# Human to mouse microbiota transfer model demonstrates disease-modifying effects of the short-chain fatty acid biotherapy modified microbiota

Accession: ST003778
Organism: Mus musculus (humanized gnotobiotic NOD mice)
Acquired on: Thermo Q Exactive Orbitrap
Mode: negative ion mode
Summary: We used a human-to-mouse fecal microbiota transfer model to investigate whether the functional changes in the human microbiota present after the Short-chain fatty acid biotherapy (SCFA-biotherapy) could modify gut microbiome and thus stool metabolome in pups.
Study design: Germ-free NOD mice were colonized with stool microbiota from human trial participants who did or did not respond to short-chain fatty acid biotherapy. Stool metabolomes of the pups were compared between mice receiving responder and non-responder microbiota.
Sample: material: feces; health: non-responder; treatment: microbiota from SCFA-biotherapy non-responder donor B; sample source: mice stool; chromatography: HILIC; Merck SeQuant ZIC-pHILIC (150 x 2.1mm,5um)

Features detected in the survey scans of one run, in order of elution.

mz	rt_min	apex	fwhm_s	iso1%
191.0196	11.06	4.1e5	17	-
241.0826	11.06	3.8e5	25	-
144.0301	11.06	3.8e5	19	-
176.0563	11.08	1.2e6	28	-
276.0734	11.08	9.8e5	15	-
515.1536	11.08	4.4e5	10	-
216.0509	11.08	3.3e5	15	-
412.1241	11.08	3.0e5	48	-
245.1140	11.09	1.7e6	22	-
267.0972	11.09	1.2e6	34	-
215.0924	11.09	7.0e5	117	-
181.0596	11.09	5.7e5	15	-
277.1282	11.09	5.1e5	20	-
171.0773	11.09	4.1e5	16	-
301.1405	11.09	3.2e5	20	-
261.1342	11.11	9.5e5	15	-
283.1303	11.11	6.9e5	34	-
234.0521	11.11	6.1e5	14	-
207.0860	11.11	4.5e5	25	-
385.1731	11.11	4.0e5	15	-
251.0557	11.11	3.2e5	18	-
182.0569	11.12	1.8e6	24	-
212.0674	11.12	6.0e5	25	-
336.1077	11.12	5.6e5	19	-
189.0768	11.12	4.8e5	25	-
225.0374	11.12	4.6e5	21	-
174.0770	11.14	2.8e6	16	8
204.0301	11.14	1.4e6	15	-
154.0510	11.14	8.9e5	39	-
332.0775	11.14	7.0e5	18	-
114.9361	11.14	2.9e5	100	-
350.1202	11.15	1.0e6	17	-
226.0718	11.15	5.8e5	74	-
513.1383	11.15	5.5e5	17	-
227.1033	11.15	4.5e5	29	-
89.0242	11.17	1.4e6	25	-
467.1395	11.17	8.1e5	44	-
309.1066	11.18	2.8e6	17	-
276.1085	11.18	1.1e6	86	-
179.0824	11.18	1.1e6	14	-
219.0509	11.18	1.0e6	27	-
191.0825	11.18	9.7e5	17	-
197.0124	11.18	9.6e5	17	-
285.0611	11.18	7.0e5	29	-
137.0355	11.18	5.1e5	22	-
369.1412	11.18	3.0e5	18	-
250.0720	11.18	2.9e5	20	-
260.0771	11.20	2.0e6	26	-
239.1036	11.20	1.7e6	16	16
166.0544	11.20	1.5e6	226	-
167.0018	11.20	8.3e5	14	-
259.0707	11.20	3.8e5	16	-
203.0213	11.20	3.4e5	16	-
323.1228	11.20	3.0e5	15	-
470.1882	11.20	2.8e5	35	-
424.1445	11.20	2.8e5	33	-
178.0732	11.21	1.1e6	19	-
197.0926	11.21	5.8e5	22	-
291.0730	11.21	5.3e5	19	-
325.0976	11.21	4.8e5	18	-
324.1036	11.21	3.9e5	27	-
391.1237	11.21	3.8e5	59	-
510.1869	11.21	3.0e5	29	-
244.0450	11.23	2.4e6	16	-
273.0614	11.23	1.8e6	44	15
284.0447	11.23	7.4e5	14	-
468.1472	11.23	5.1e5	17	-
401.0741	11.23	5.1e5	16	-
347.1138	11.23	4.6e5	30	-
113.0606	11.23	4.0e5	21	-
184.0250	11.23	3.6e5	19	-
351.1557	11.23	3.5e5	29	-
157.0505	11.25	2.8e6	26	-
446.1774	11.25	8.3e5	19	-
217.1192	11.25	6.5e5	15	-
422.1376	11.25	4.9e5	33	-
266.0266	11.25	4.4e5	16	-
310.1104	11.25	3.9e5	14	-
215.0666	11.25	3.0e5	28	-
311.0761	11.25	2.8e5	55	-
145.0617	11.25	2.7e5	35	-
319.0612	11.26	9.2e5	17	-
158.0282	11.26	9.2e5	16	-
397.1856	11.28	5.9e5	16	-
159.0374	11.28	5.7e5	18	-
197.0820	11.28	4.9e5	45	-
198.0895	11.28	3.6e5	21	-
168.0665	11.28	3.0e5	31	-
421.1347	11.29	2.3e6	36	-
332.1470	11.29	5.2e5	19	-
239.0566	11.29	3.7e5	44	-
319.0821	11.31	2.4e6	17	11
333.0955	11.31	1.8e6	22	-
189.0879	11.31	1.6e6	22	-
205.0351	11.31	1.3e6	24	-
246.0981	11.31	1.1e6	53	-
209.0123	11.31	9.8e5	26	-
180.0277	11.31	5.2e5	21	-
153.0191	11.31	5.2e5	19	-
413.1685	11.31	4.6e5	17	-
177.0767	11.32	1.3e6	18	-
244.0822	11.32	1.2e6	69	-
176.0021	11.32	8.7e5	15	-
449.1290	11.32	7.0e5	32	-
188.0562	11.32	4.6e5	41	-
262.0719	11.32	4.2e5	19	-
280.0812	11.32	3.0e5	35	-
277.2171	11.32	2.8e5	60	-
171.0662	11.34	1.6e6	25	11
210.0770	11.34	1.0e6	14	-
292.0817	11.34	7.7e5	21	-
145.0505	11.34	6.5e5	24	-
154.0573	11.34	3.9e5	14	-
361.0923	11.34	3.8e5	21	-
179.0019	11.34	3.5e5	12	-
273.0801	11.34	2.8e5	15	-
269.1141	11.35	1.4e6	24	-
408.1157	11.35	2.8e5	21	-
355.1014	11.37	5.4e5	23	-
219.0983	11.37	4.5e5	35	-
329.0859	11.37	3.3e5	40	-
430.1338	11.37	3.0e5	57	-
214.0830	11.38	6.5e5	28	-
229.0824	11.38	5.2e5	25	-
282.0289	11.38	3.4e5	16	-
373.2079	11.40	3.3e5	19	-
150.0557	11.40	2.9e5	29	-
302.1360	11.41	1.3e6	26	-
349.1138	11.41	3.4e5	19	-
257.0663	11.43	1.0e6	37	-
432.1500	11.43	7.1e5	61	-
329.2191	11.43	6.1e5	20	-
239.0922	11.44	2.9e6	42	13
181.0505	11.44	1.7e6	17	-
515.3270	11.44	4.7e5	24	-
359.0969	11.44	2.9e5	46	-
172.0978	11.46	2.3e6	38	10
300.1206	11.46	1.8e6	26	-
191.0559	11.46	1.5e6	59	-
219.0873	11.46	4.3e5	21	-
371.0974	11.46	3.9e5	22	-
273.1332	11.46	3.7e5	13	-
184.0727	11.47	4.2e5	17	-
155.0460	11.47	4.1e5	24	-
193.0352	11.47	2.9e5	25	-
187.0247	11.49	5.5e5	26	-
731.3474	11.49	3.6e5	27	-
240.0276	11.49	2.7e5	17	-
327.0716	11.50	1.7e6	18	-
185.0930	11.50	5.6e5	23	-
239.0673	11.50	2.7e5	16	-
292.0495	11.52	1.5e6	14	12
175.0610	11.52	1.4e6	42	-
267.0476	11.52	1.1e6	16	16
389.1721	11.52	1.1e6	19	25
232.0824	11.52	1.0e6	60	-
228.0988	11.52	8.2e5	17	-
223.0459	11.54	6.9e5	19	-
281.1129	11.54	3.9e5	47	-
150.0411	11.54	3.8e5	28	-
203.0131	11.55	3.6e5	15	-
368.0813	11.55	3.4e5	15	-
238.0952	11.55	3.1e5	20	-
114.0195	11.55	3.1e5	20	-
216.1134	11.57	2.1e6	18	-
514.3242	11.57	1.6e6	25	-
172.0614	11.57	8.4e5	19	-
199.0247	11.57	6.8e5	19	-
260.1332	11.57	3.1e5	25	-
330.1176	11.57	3.1e5	46	-
193.0715	11.58	2.1e6	35	-
343.1626	11.58	9.6e5	18	-
124.9913	11.58	8.1e5	11	-
313.1042	11.58	6.3e5	27	-
225.0643	11.58	5.2e5	22	-
411.1333	11.58	3.5e5	19	-
215.1100	11.58	2.7e5	13	-
185.0566	11.60	7.6e5	45	-
385.1099	11.60	3.7e5	22	-
259.1298	11.61	2.6e6	21	-
171.0410	11.61	1.3e6	17	-
121.0293	11.61	7.4e5	18	-
197.0454	11.63	7.9e5	23	-
204.0870	11.63	7.7e5	31	-
187.1086	11.63	4.2e5	16	-
87.0086	11.63	4.0e5	61	-
191.0196	11.63	3.1e5	18	-
160.0978	11.63	2.8e5	14	-
432.1148	11.64	3.9e5	16	-
378.1401	11.64	3.7e5	33	-
275.0892	11.64	3.1e5	59	-
223.0279	11.64	2.9e5	15	-
455.1666	11.66	9.7e5	23	-
283.0784	11.66	8.3e5	16	-
303.1200	11.66	4.4e5	42	-
138.0673	11.66	4.0e5	25	-
740.4925	11.66	3.7e5	27	-
300.0721	11.66	3.0e5	19	-
266.0892	11.67	3.0e6	21	-
147.0298	11.67	7.6e5	16	-
